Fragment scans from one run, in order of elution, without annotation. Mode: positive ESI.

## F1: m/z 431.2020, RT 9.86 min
m/z 243.0725=100; 367.2385=66; 244.0812=58; 156.1382=26; 210.0942=25; 311.2933=23; 149.0254=23; 393.3005=21; 321.1473=18; 85.0999=18; 332.1157=15; 355.2804=15; 245.0889=12; 71.0851=12.

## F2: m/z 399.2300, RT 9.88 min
m/z 199.0726=100; 357.1428=91; 283.2619=86; 156.1379=81; 299.1615=74; 296.2938=69; 311.2943=54; 185.0828=45; 358.1503=43; 243.0734=35; 57.0696=33; 171.1399=30; 83.0869=27; 143.0109=21; 244.0757=20; 359.1490=20; 359.2156=19.

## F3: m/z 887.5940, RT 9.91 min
m/z 609.2699=100; 610.2726=36; 591.2606=20; 608.2631=11; 802.5367=10; 611.2766=10; 592.2590=8.

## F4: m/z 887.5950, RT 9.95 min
m/z 609.2712=100; 610.2742=38; 591.2606=17; 608.2610=12; 611.2726=9; 802.5341=9; 592.2656=7; 803.5410=5; 869.5513=4.

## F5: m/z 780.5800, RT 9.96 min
m/z 184.0741=100; 185.0783=5.

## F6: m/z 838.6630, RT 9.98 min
m/z 680.6187=100; 662.6089=61; 613.4811=41; 614.4799=17; 615.4970=16.

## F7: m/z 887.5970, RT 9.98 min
m/z 609.2707=100; 610.2733=36; 591.2606=18; 611.2739=11; 608.2643=10; 802.5350=10; 592.2602=9; 803.5457=6; 869.5582=5.

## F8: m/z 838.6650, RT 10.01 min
m/z 680.6182=100; 662.6039=60; 613.4782=40; 614.4823=17; 615.4941=13.

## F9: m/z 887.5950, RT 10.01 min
m/z 609.2700=100; 610.2739=41; 591.2582=21; 608.2612=12; 802.5323=11; 611.2737=8; 592.2634=8; 803.5377=7; 804.5443=5.

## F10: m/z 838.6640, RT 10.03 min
m/z 680.6190=100; 662.6075=61; 613.4819=31; 615.4954=11.

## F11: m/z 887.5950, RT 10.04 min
m/z 609.2695=100; 610.2734=38; 591.2604=16; 608.2621=11; 802.5371=8; 611.2742=7; 592.2555=5; 803.5428=5.

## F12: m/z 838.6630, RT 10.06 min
m/z 680.6170=100; 662.6060=59; 613.4797=37; 615.4957=10; 614.4877=10.

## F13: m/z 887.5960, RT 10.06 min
m/z 609.2706=100; 610.2740=36; 591.2599=19; 608.2591=9; 802.5364=8; 611.2768=8; 592.2634=8; 803.5295=4.

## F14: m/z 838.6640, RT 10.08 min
m/z 680.6177=100; 662.6063=70; 613.4758=29; 614.4850=12; 615.4938=12; 644.5996=10.

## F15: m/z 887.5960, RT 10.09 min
m/z 609.2704=100; 610.2726=42; 591.2608=15; 802.5348=11; 608.2616=10; 611.2784=9; 592.2665=7; 803.5349=7.

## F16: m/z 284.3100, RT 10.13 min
m/z 88.0763=100; 102.0928=69.

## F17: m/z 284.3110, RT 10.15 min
m/z 88.0764=100; 102.0915=76; 268.9816=25.

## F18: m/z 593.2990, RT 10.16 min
m/z 533.2538=100; 355.0695=85; 281.0532=29; 534.2585=29; 356.0706=23; 221.0862=23; 357.0674=21; 327.3366=20; 310.3087=19; 385.1747=19; 267.0009=17; 415.0359=12; 133.0880=11; 328.3308=11; 553.4295=9; 553.3736=8; 177.1144=8; 309.3219=8; 553.5407=8.

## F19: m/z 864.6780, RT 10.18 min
m/z 780.5456=100; 782.5615=77; 779.5524=61.

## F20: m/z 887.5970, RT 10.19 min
m/z 609.2701=100; 610.2742=39; 591.2581=17; 608.2602=13; 802.5298=9; 611.2800=7; 803.5472=6; 592.2610=6; 871.4797=4.

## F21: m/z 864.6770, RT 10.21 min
m/z 782.5576=100.

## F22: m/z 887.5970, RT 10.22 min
m/z 609.2705=100; 610.2734=39; 591.2582=18; 608.2610=14; 592.2629=9; 802.5367=7; 611.2783=7; 803.5507=7; 853.4705=6; 871.4754=4.

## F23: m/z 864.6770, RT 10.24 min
m/z 780.5410=100.

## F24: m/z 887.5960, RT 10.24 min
m/z 609.2700=100; 610.2730=32; 591.2609=17; 608.2647=9; 611.2750=8; 592.2618=8; 803.5539=7; 853.4761=6; 802.5394=6; 773.4097=4.

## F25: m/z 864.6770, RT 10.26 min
m/z 782.5582=100; 780.5544=78.

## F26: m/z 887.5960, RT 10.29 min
m/z 609.2711=100; 610.2738=36; 591.2601=19; 608.2616=14; 853.4714=9; 803.5542=9; 611.2762=7; 592.2654=7; 802.5358=7; 871.4825=5; 773.4119=5; 804.5607=4.

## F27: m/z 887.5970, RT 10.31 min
m/z 609.2709=100; 610.2738=40; 591.2589=18; 608.2623=11; 611.2756=10; 803.5508=8; 592.2637=7; 853.4695=7; 802.5329=6; 871.4866=5; 804.5558=4; 773.4151=4; 733.3802=4.

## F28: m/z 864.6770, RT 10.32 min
m/z 782.5624=100; 780.5560=70.

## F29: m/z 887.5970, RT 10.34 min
m/z 609.2703=100; 610.2747=39; 591.2601=13; 608.2646=11; 611.2797=8; 592.2604=7; 803.5508=7; 802.5356=6; 853.4709=6; 804.5640=5; 871.4817=4.

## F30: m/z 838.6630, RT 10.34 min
m/z 680.6190=100; 662.6052=54; 613.4781=37; 615.4959=15; 614.4821=14; 644.5986=11; 579.2756=7.

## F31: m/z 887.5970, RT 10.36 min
m/z 609.2689=100; 610.2746=44; 591.2601=17; 608.2623=10; 803.5530=9; 853.4737=9; 611.2739=9; 592.2632=6; 802.5359=6; 871.4783=4.

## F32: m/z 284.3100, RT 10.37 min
m/z 284.2963=100; 284.3343=30; 283.2643=1.

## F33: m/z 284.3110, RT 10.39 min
m/z 268.9789=100.

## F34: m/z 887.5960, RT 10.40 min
m/z 609.2708=100; 610.2737=44; 591.2587=18; 608.2636=13; 611.2753=8; 803.5588=7; 592.2619=7; 802.5364=5; 853.4706=5; 627.4598=5; 804.5677=5.

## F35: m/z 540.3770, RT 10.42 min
m/z 371.1661=100; 503.4635=52; 499.3907=47.

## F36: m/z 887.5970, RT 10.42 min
m/z 609.2699=100; 610.2750=39; 591.2602=20; 803.5579=11; 608.2620=10; 611.2742=8; 853.4741=7; 592.2607=7; 804.5571=5; 802.5316=5; 871.4833=5.

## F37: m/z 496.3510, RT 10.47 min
m/z 371.1627=100.

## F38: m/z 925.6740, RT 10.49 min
m/z 925.6422=100; 925.7369=3; 925.5443=1.

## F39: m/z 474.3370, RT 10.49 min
m/z 363.1707=100.

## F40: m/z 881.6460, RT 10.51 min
m/z 881.6171=100; 881.7089=3; 881.5287=1; 880.6208=1.

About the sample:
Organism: Camellia sinensis
Study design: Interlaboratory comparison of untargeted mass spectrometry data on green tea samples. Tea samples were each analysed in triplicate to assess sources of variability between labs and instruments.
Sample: material: green tea
Project: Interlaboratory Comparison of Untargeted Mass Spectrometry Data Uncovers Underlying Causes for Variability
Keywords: natural products, green tea, comparison
Repository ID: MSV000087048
